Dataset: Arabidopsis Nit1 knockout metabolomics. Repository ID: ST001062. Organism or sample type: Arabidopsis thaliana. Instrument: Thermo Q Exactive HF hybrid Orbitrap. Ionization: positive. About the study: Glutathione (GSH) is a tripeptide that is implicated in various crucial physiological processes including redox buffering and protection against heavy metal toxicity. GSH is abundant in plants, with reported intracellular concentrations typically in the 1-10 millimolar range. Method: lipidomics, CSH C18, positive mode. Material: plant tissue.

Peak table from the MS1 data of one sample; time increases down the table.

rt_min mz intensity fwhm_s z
4.19 261.2215 5.4e5 2 -
4.19 311.2585 5.2e5 4 -
4.19 810.5393 1.5e6 2 -
4.19 447.3472 8.7e5 4 -
4.19 235.2059 8.6e5 2 -
4.19 772.5471 7.7e5 3 -
4.20 191.8895 4.4e6 2 -
4.20 793.5599 4.3e6 2 -
4.20 788.5454 3.7e6 2 1
4.20 599.5049 3.4e6 2 1
4.20 146.8641 1.7e6 2 -
4.20 731.5107 1.6e6 2 -
4.20 808.5579 1.2e6 2 -
4.20 146.8676 1.2e6 2 -
4.20 766.1761 1.0e6 2 2
4.20 788.4782 1.0e6 1 -
4.20 837.6254 8.7e5 2 -
4.20 695.4651 8.6e5 7 -
4.20 233.1902 8.6e5 2 -
4.20 192.8722 5.1e5 1 -
4.21 307.2271 4.7e6 2 -
4.22 547.4727 1.9e6 3 -
4.23 802.5344 4.9e6 3 1
4.23 736.5136 2.1e6 1 -
4.23 754.7730 2.1e6 2 -
4.23 125.0000 9.1e5 3 -
4.24 439.3787 2.6e6 3 -
4.24 304.2132 2.1e6 7 -
4.24 781.1608 1.2e6 3 -
4.24 195.8878 5.4e5 3 -
4.24 184.0735 3.7e6 4 -
4.24 257.2114 3.3e6 3 -
4.27 686.4767 3.6e6 3 1
4.27 239.1534 2.1e6 2 -
4.28 429.3729 4.1e6 2 -
4.28 819.5717 3.9e6 4 -
4.28 739.5116 3.5e6 2 -
4.28 597.4835 2.8e6 4 -
4.28 925.5300 2.2e6 2 1
4.29 786.4634 2.8e6 3 -
4.29 798.7343 2.6e6 3 -
4.29 261.2215 1.9e6 3 -
4.29 543.4060 1.3e6 3 -
4.29 503.3739 1.2e6 3 -
4.29 793.9793 1.2e6 2 -
4.29 863.6464 1.0e6 4 -
4.30 337.2742 4.8e6 4 1
4.30 333.2427 4.2e6 3 -
4.30 153.3678 3.6e6 4 -
4.30 757.5239 3.1e6 4 1
4.30 153.6188 1.6e6 4 -
4.30 153.6222 1.1e6 3 -
4.30 630.5094 4.3e6 3 -
4.30 799.5260 3.1e6 4 -
4.30 153.3717 2.9e6 3 -
4.30 792.1521 2.2e6 4 -
4.30 797.5761 2.1e6 4 -
4.30 497.3113 1.8e6 3 -
4.30 489.3579 1.5e6 2 -
4.30 353.2690 7.3e5 4 -
4.31 417.3156 2.7e6 2 -
4.32 143.3693 2.4e6 3 -
4.32 190.6341 2.0e6 3 -
4.32 143.3729 1.9e6 3 -
4.32 910.5404 1.6e6 1 -
4.32 143.6204 1.0e6 3 -
4.32 143.6235 7.7e5 2 -
4.32 186.3725 6.4e5 3 -
4.33 190.6287 2.7e6 3 -
4.33 767.4855 2.1e6 3 1
4.33 425.8019 4.2e6 3 2
4.33 190.8797 1.0e6 3 -
4.33 190.8848 7.3e5 3 -
4.34 790.5615 3.8e6 3 1
4.34 556.4576 1.8e6 3 -
4.34 918.6147 1.7e6 3 1
4.34 416.3892 8.8e5 2 -
4.34 232.1199 1.3e6 14 -
4.34 727.4898 7.2e5 3 -
4.35 569.4360 8.4e5 5 -
4.35 213.1364 7.0e5 3 -
4.36 447.3474 9.5e5 2 -
4.36 143.8732 8.9e5 3 -
4.36 143.8767 6.8e5 2 -
4.36 557.4614 5.9e5 2 -
4.36 214.1056 4.9e5 12 -
4.36 800.5436 5.1e5 3 -
4.37 184.6236 5.0e6 2 -
4.37 641.5148 4.7e6 2 1
4.37 184.6289 3.4e6 2 -
4.37 597.4879 2.4e6 2 1
4.37 184.8743 2.1e6 3 -
4.37 774.5650 1.9e6 2 1
4.37 184.8796 1.5e6 2 -
4.37 862.5718 8.4e5 3 1
4.37 445.3682 6.7e5 3 -
4.37 245.6577 5.7e5 2 -
4.37 185.1253 5.5e5 2 -
4.38 549.4882 6.9e5 4 -
4.39 716.5687 2.7e6 3 1
4.39 427.3787 7.1e5 2 -
4.40 341.3055 1.5e6 3 1
4.40 760.4877 1.5e6 3 -
4.40 438.5039 1.4e6 2 1
4.40 944.6325 1.2e6 3 1
4.40 702.5522 7.1e5 2 -
4.40 857.5166 6.5e5 6 1
4.40 930.6167 2.2e6 3 1
4.40 163.1331 1.7e6 15 -
4.40 214.0778 1.2e6 13 -
4.40 159.0306 7.5e5 11 -
4.41 411.7862 4.3e6 3 2
4.41 935.5722 2.4e6 3 1
4.41 217.0889 9.1e5 12 -
4.41 182.6315 6.7e5 3 -
4.41 949.5874 6.6e5 3 1
4.41 702.5044 6.0e5 5 1
4.41 187.0578 5.2e5 10 -
4.42 324.2174 3.3e6 7 1
4.42 785.5184 1.8e6 3 -
4.42 861.5500 1.0e6 4 -
4.42 771.5021 1.0e6 5 1
4.42 906.6190 9.5e5 3 1
4.42 601.4842 5.6e5 3 -
4.42 601.5199 2.4e6 4 1
4.42 905.5801 2.3e6 3 1
4.42 878.5763 2.2e6 4 1
4.42 911.5731 1.6e6 3 1
4.42 728.5250 6.9e5 3 1
4.42 188.0551 5.7e5 7 -
4.42 883.5316 4.9e5 3 -
4.43 280.1628 5.2e6 14 -
4.43 782.4972 1.7e6 3 1
4.43 214.1020 1.1e6 10 -
4.43 693.4479 1.0e6 3 -
4.43 671.4660 8.7e5 6 1
4.43 436.3426 8.7e5 6 -
4.44 301.1411 1.1e6 5 1
4.44 216.0950 9.8e5 11 -
4.44 200.0740 6.5e5 11 -
4.44 451.3578 5.4e5 7 -
4.45 236.1679 1.4e6 14 1
4.45 700.4927 4.2e6 3 1
4.45 563.4681 1.4e6 3 1
4.45 131.1626 1.2e6 14 -
4.45 156.1134 8.2e5 12 -
4.45 697.4813 6.6e5 6 1
4.45 233.1125 6.1e5 11 -
4.46 744.5542 1.7e6 3 1
4.46 770.5797 1.6e6 2 1
4.46 366.2644 9.1e5 10 1
4.46 719.4637 7.9e5 3 1
4.46 767.5080 6.0e5 2 1
4.46 941.5278 5.9e5 4 1
4.46 790.5845 5.7e5 2 -
4.47 762.5545 4.5e6 3 1
4.47 561.4885 1.4e6 3 1
4.47 300.1450 9.2e5 11 -
4.47 923.6001 5.3e5 3 1
4.47 214.0803 1.2e6 9 -
4.47 160.0230 6.2e5 8 -
4.49 205.0863 5.4e6 14 1
4.49 726.5075 2.5e6 4 1
4.49 750.5301 1.5e6 5 1
4.49 531.4086 1.5e6 3 1
4.49 599.5041 1.4e6 9 -
4.49 630.5103 1.0e6 3 1
4.49 788.5470 1.0e6 5 1
4.49 585.4518 6.4e5 3 -
4.49 350.2548 5.4e5 12 -
4.49 547.4728 5.4e5 3 -
4.49 281.1653 5.4e5 11 -
4.49 478.3899 5.0e5 9 -
4.50 236.0742 8.5e5 11 -
4.50 881.5237 2.1e6 3 1
4.50 906.6176 1.6e6 3 1
4.50 903.4902 7.1e5 3 1
4.51 397.3471 3.9e6 3 1
4.51 424.7941 2.9e6 3 2
4.51 970.6483 1.5e6 3 1
4.51 191.1326 1.3e6 3 -
4.51 143.8733 1.3e6 3 -
4.51 191.1381 8.7e5 3 -
4.51 834.6231 8.2e5 3 -
4.51 143.8768 8.0e5 4 -
4.51 191.3834 6.2e5 3 -
4.52 409.3836 5.3e5 2 -
4.52 812.5816 1.5e6 4 1
4.52 429.3732 1.3e6 3 1
4.52 851.5980 5.0e5 9 -
4.52 406.7943 5.0e5 3 2
4.53 784.5562 3.9e6 2 1
4.53 786.5037 3.2e6 3 1
4.53 909.5013 1.2e6 2 1
4.53 806.5779 1.1e6 3 1
4.53 444.4207 9.6e5 3 1
4.53 445.3682 8.4e5 4 -
4.53 734.5799 7.3e5 2 -
4.53 600.5066 6.2e5 5 -
4.53 417.3374 6.0e5 2 -
